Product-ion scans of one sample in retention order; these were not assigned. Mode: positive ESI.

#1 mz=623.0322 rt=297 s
125.9663 38
289.9316 63
290.9162 37
291.9272 38
329.9467 43
331.9438 97
351.9514 80
353.9456 45
391.9678 38
393.9643 222
395.9583 47
413.9708 107
415.9650 130
455.9846 171
457.9769 72
475.9896 189
477.9844 338
478.9863 58
540.0039 860
541.0070 95
558.0164 248
623.0313 999

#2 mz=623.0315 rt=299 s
269.9241 48
289.9323 71
331.9438 113
351.9527 92
373.9575 45
393.9648 214
413.9704 114
415.9659 119
455.9840 190
457.9816 75
475.9900 250
477.9863 375
540.0045 884
541.0057 93
558.0170 312
623.0316 999

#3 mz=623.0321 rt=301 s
289.9317 43
331.9421 117
351.9496 68
353.9482 50
373.9559 47
393.9646 224
413.9699 115
415.9666 126
455.9839 145
457.9804 47
475.9900 212
477.9853 317
540.0040 863
541.0073 128
558.0145 304
623.0308 999

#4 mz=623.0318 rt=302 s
287.9368 37
289.9318 76
291.9288 38
331.9445 97
351.9527 86
393.9628 192
395.9624 39
413.9718 115
415.9658 131
455.9830 137
457.9774 42
475.9882 204
477.9859 316
478.9826 38
540.0043 863
541.0096 86
558.0146 280
623.0320 999

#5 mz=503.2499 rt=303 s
130.0405 179
144.0570 66
188.0494 91
190.0301 30
192.0497 27
218.0661 132
219.0733 45
328.1790 67
333.1158 93
334.1149 54
342.1964 999
343.1990 245
344.1950 45
345.1144 34
372.1663 33
374.1912 46
457.2448 496
458.2459 162
459.2484 71

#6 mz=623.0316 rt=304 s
269.9224 44
289.9304 72
329.9490 37
331.9436 97
351.9505 68
393.9633 202
413.9695 114
415.9660 126
455.9837 155
457.9765 49
475.9901 170
477.9848 318
540.0040 915
541.0067 89
558.0145 281
623.0314 999

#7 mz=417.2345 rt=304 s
95.0582 86
98.9566 146
109.0775 119
119.0611 49
121.0800 84
124.0169 128
154.9873 475
163.1243 63
165.1481 57
204.0503 72
218.0993 79
245.2103 72
246.0990 368
247.0970 75
258.0976 97
260.1172 59
263.2252 49
370.2291 999
371.2360 379

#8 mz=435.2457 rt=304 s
81.0411 151
83.0550 40
91.0256 43
95.0579 168
98.9566 440
105.0450 49
107.0564 88
109.0756 174
119.0593 61
120.0658 43
121.0770 79
123.0927 94
135.0915 50
137.1096 75
147.0935 69
149.1112 73
154.9889 699
161.1110 75
163.1257 42
173.0010 160
175.1291 67
177.1477 35
179.1604 37
245.2112 234
263.2225 320
264.2280 95
337.2641 999
338.2671 206

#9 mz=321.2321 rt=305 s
81.0401 25
93.0453 21
95.0584 38
107.0593 25
109.0388 65
111.0548 22
119.0592 27
121.0776 32
123.0570 552
124.0599 21
133.0772 32
135.0562 84
136.0622 58
137.0714 41
145.0795 20
161.1131 21
177.0355 24
179.1237 999
180.1271 129
247.1552 30
265.1665 210
266.1682 45
319.2110 26
321.2318 230

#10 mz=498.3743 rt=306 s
121.0381 68
122.0438 48
144.0804 46
161.1137 60
218.0663 74
226.9326 52
236.1350 999
237.1388 144
295.0990 40
325.1164 77
328.1812 168
384.2437 482
385.2493 108
408.4138 39
449.2431 262
450.2502 71
480.3668 177
481.3693 64
498.3745 888

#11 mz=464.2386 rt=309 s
91.0260 53
203.0404 25
266.1039 31
294.1010 253
295.1047 63
320.1181 30
418.2314 999
419.2346 342
420.2371 52
464.2400 23

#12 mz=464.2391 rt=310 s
91.0257 58
130.0428 21
203.0442 35
205.0560 26
251.0913 26
266.1016 67
282.1000 21
294.1013 327
295.1066 97
320.1166 34
350.1678 22
418.2310 999
419.2352 324
420.2360 53
464.2340 21

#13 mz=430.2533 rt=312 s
192.0470 92
193.0508 23
204.0478 121
206.0665 38
218.0650 37
260.1147 85
261.1209 22
316.1819 134
317.1821 29
328.1810 316
329.1836 97
384.2459 999
385.2498 293
386.2511 49

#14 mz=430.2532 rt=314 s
190.0692 21
192.0473 35
204.0478 200
205.0537 33
206.0637 69
218.0650 153
219.0692 30
260.1142 75
299.1516 26
316.1801 26
328.1806 555
329.1840 152
342.1972 220
343.2000 60
384.2455 999
385.2489 322
386.2528 35

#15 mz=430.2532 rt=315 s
109.0766 30
149.0394 56
192.0488 22
193.0505 22
204.0483 273
205.0502 47
206.0628 135
218.0647 231
219.0673 45
232.0836 21
244.0886 23
246.0947 29
260.1169 66
286.1273 22
299.1514 50
328.1792 616
329.1840 182
330.1860 45
335.1830 22
342.1965 244
343.2009 61
344.2032 20
384.2469 999
385.2487 369
386.2520 100

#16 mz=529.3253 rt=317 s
246.0989 76
370.2304 999
371.2344 280
372.2356 36
384.2450 279
385.2485 82

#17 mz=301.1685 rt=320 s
91.0265 34
145.0076 23
147.0224 296
148.0241 29
149.0380 53
177.0349 999
178.0393 117
179.0475 22
301.1692 61

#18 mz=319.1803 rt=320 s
91.0261 22
119.0248 22
147.0223 224
149.0379 59
177.0348 999
178.0388 84
179.0475 22
195.0474 166
301.1671 41

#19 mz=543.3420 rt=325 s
192.0488 30
260.1134 25
316.1790 48
328.1795 149
329.1821 44
342.1977 28
384.2465 999
385.2497 351
386.2535 55

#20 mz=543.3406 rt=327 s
176.0451 43
204.0488 54
284.2855 55
316.1955 41
328.1822 127
329.1842 99
342.2017 45
343.2059 46
384.2463 999
385.2510 262
412.2448 48
540.5389 45

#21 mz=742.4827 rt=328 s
283.0851 43
356.2134 671
357.2154 190
370.2328 196
371.2273 54
599.5018 118
600.5041 57
601.5041 43
622.0207 44
742.4842 999

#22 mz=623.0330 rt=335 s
289.9309 44
331.9447 109
333.9382 38
351.9524 66
373.9570 43
393.9648 155
413.9720 136
415.9663 120
455.9810 147
457.9787 42
475.9893 182
477.9846 328
478.9838 40
540.0034 808
541.0063 86
558.0162 273
559.0119 46
623.0322 999

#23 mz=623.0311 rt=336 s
125.9676 47
269.9217 38
289.9324 44
291.9264 40
311.9381 38
331.9437 89
351.9520 78
393.9642 168
395.9561 40
411.9743 45
413.9711 103
415.9660 103
455.9818 142
457.9797 43
475.9899 178
477.9846 316
540.0032 856
541.0084 78
558.0154 257
559.0178 39
623.0311 999

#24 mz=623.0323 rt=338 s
289.9315 51
329.9463 38
331.9453 89
333.9413 40
351.9506 63
393.9662 173
413.9713 111
415.9668 138
455.9822 196
457.9765 54
475.9919 209
477.9878 323
540.0045 856
541.0060 71
558.0144 290
623.0317 999

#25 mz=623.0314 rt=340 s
269.9237 49
289.9304 49
290.9165 36
331.9437 85
333.9412 45
351.9506 87
393.9639 177
395.9594 40
413.9695 129
415.9679 115
455.9828 167
457.9805 61
475.9898 186
477.9864 314
540.0042 899
541.0061 115
558.0142 299
623.0315 999

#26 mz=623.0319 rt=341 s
125.9668 39
289.9289 53
291.9272 42
331.9444 129
351.9501 75
353.9488 40
393.9631 143
413.9701 141
415.9648 168
455.9795 134
457.9792 76
475.9893 189
477.9847 334
540.0039 921
541.0061 68
558.0140 320
623.0315 999

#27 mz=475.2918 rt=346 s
147.0942 68
251.0320 842
252.0329 74
307.0977 999
308.0999 187
363.1614 784
364.1670 222
419.2329 120
473.3448 88

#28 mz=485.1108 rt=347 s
86.0699 54
121.0776 46
184.9609 114
227.0241 54
485.1091 999

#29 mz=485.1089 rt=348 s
225.0421 50
241.5681 37
485.1097 999

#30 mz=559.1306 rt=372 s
162.0260 42
184.9619 27
269.0920 30
474.4127 27
557.3813 28
559.1287 999

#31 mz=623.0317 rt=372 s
269.9246 46
289.9297 44
331.9443 84
333.9396 51
351.9525 69
353.9486 42
373.9568 43
393.9637 214
395.9609 49
413.9717 124
415.9670 122
455.9831 176
457.9772 50
475.9901 207
477.9857 325
540.0043 853
541.0031 90
558.0165 310
623.0322 999

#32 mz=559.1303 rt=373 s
184.9603 12
225.0443 14
227.0261 12
301.0533 22
301.1987 14
357.0592 19
557.4350 13
559.1287 999

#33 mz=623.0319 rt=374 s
125.9669 39
289.9318 58
290.9135 38
291.9259 45
331.9437 123
333.9400 43
351.9510 81
373.9547 39
393.9633 189
413.9709 117
415.9652 116
455.9824 135
457.9791 56
475.9892 194
477.9856 323
478.9842 44
540.0043 896
541.0057 104
558.0142 300
623.0319 999

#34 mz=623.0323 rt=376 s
269.9239 38
289.9295 58
331.9444 96
351.9511 86
353.9442 42
393.9614 138
413.9723 121
415.9646 133
455.9838 129
457.9814 52
475.9893 175
477.9845 333
478.9836 40
540.0038 839
541.0051 87
558.0153 254
559.0198 41
623.0315 999

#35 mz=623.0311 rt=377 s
269.9245 50
289.9324 46
331.9452 87
351.9521 68
393.9632 217
413.9686 130
415.9656 124
455.9829 173
457.9785 55
475.9887 192
477.9861 348
478.9841 44
540.0048 987
541.0079 119
558.0162 294
623.0322 999

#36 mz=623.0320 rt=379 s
287.9380 46
289.9299 70
331.9445 77
349.9536 39
351.9504 99
353.9459 43
373.9605 43
393.9642 205
395.9587 42
413.9700 113
415.9662 148
455.9834 151
457.9777 63
475.9903 217
477.9847 362
540.0046 948
541.0018 110
558.0143 282
623.0320 999

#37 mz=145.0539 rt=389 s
102.0045 53
121.9444 53
128.0246 999
129.0211 227
145.0526 163

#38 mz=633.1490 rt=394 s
176.0512 17
184.8728 17
284.9976 14
357.0600 35
532.4171 13
631.4177 14
633.1495 999

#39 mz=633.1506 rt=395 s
208.0194 12
225.0312 19
227.0268 15
268.9826 14
355.0537 14
372.1024 21
437.1878 15
633.1503 999

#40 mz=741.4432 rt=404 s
122.0724 63
365.0987 60
461.2022 337
462.2030 58
597.4951 53
599.5008 222
600.5031 101
601.5269 64
602.5245 55
603.5296 68
605.5438 89
622.0260 168
739.4247 57
741.4484 999

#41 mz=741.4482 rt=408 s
83.0551 69
86.0693 64
95.0576 85
122.0757 44
123.0931 59
135.0920 51
142.9279 47
163.9881 68
175.0376 45
184.0503 56
203.0124 43
461.2017 330
461.3266 45
462.1906 57
463.2194 66
576.5041 43
577.5123 61
597.4865 61
599.5038 236
600.5087 93
601.5153 154
602.5278 43
603.5329 105
622.0408 158
738.4761 47
739.4222 52
739.5520 42
741.4480 999

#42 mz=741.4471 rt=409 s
122.0716 44
123.0205 50
124.9141 69
142.9256 58
184.8678 45
351.1757 45
461.2011 356
462.1995 125
561.4939 76
599.5056 145
600.5098 75
601.5256 92
603.5322 143
604.5327 44
605.5424 43
622.0278 197
739.3925 49
741.4484 999

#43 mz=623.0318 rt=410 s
289.9308 50
331.9425 73
393.9624 147
413.9731 85
415.9646 101
455.9824 138
457.9801 43
475.9897 129
477.9854 275
478.9888 41
540.0045 815
541.0034 69
558.0156 256
623.0314 999

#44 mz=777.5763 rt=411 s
184.0550 66
184.9377 42
198.0733 54
207.9781 58
284.8026 38
294.9660 38
337.2639 59
342.1961 61
544.5907 39
599.5053 46
659.4504 37
777.5735 999

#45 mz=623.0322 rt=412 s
269.9249 38
289.9343 59
329.9481 37
331.9442 96
351.9512 80
353.9446 43
373.9570 47
391.9688 40
393.9621 222
395.9583 40
413.9689 123
415.9669 131
455.9814 157
457.9776 55
475.9893 179
477.9849 322
540.0035 999
541.0063 117
558.0146 275
623.0319 980

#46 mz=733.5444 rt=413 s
95.0593 63
163.9859 43
184.0568 81
240.0457 47
245.2057 54
575.4962 165
576.5143 85
589.5480 65
590.5577 58
597.4760 46
733.5463 999

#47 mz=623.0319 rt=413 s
289.9309 67
290.9175 43
331.9443 82
333.9420 40
351.9536 68
371.9601 40
393.9631 182
413.9697 141
415.9664 99
455.9815 160
457.9791 90
475.9896 202
477.9853 313
478.9886 41
540.0044 947
541.0072 112
558.0146 300
623.0318 999

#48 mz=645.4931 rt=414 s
176.0476 49
184.8708 68
307.1500 46
642.9170 41
643.4974 56
645.4895 999

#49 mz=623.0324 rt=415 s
269.9233 45
289.9344 44
291.9284 49
331.9440 103
351.9495 87
353.9483 40
373.9548 44
393.9636 174
395.9614 44
413.9715 126
415.9664 140
455.9822 185
457.9788 52
475.9901 204
477.9848 320
478.9835 44
540.0029 867
541.0063 103
558.0143 290
623.0323 999

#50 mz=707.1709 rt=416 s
86.0669 17
149.0161 9
176.0519 18
184.9591 14
191.0112 9
247.2362 9
277.2036 11
281.0416 10
283.0447 9
351.2493 8
356.0720 9
357.0699 14
607.3918 11
644.0119 9
663.4578 13
664.4665 9
705.1335 8
705.5133 21
707.1700 999

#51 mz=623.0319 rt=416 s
269.9232 43
289.9298 70
331.9438 115
351.9494 103
353.9485 48
393.9627 176
413.9681 136
415.9656 104
455.9828 207
457.9862 50
475.9910 209
477.9853 339
540.0040 851
541.0074 91
558.0159 320
559.0202 42
623.0323 999

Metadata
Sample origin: Hericium abietis
Instrument: impact HD
Study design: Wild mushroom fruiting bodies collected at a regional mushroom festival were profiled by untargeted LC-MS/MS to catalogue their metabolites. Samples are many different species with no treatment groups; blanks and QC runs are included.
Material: mushroom fruiting body tissue
Extract: methanol
Setting: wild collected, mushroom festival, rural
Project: Mount Pisgah Mushrooms 2019 Samples
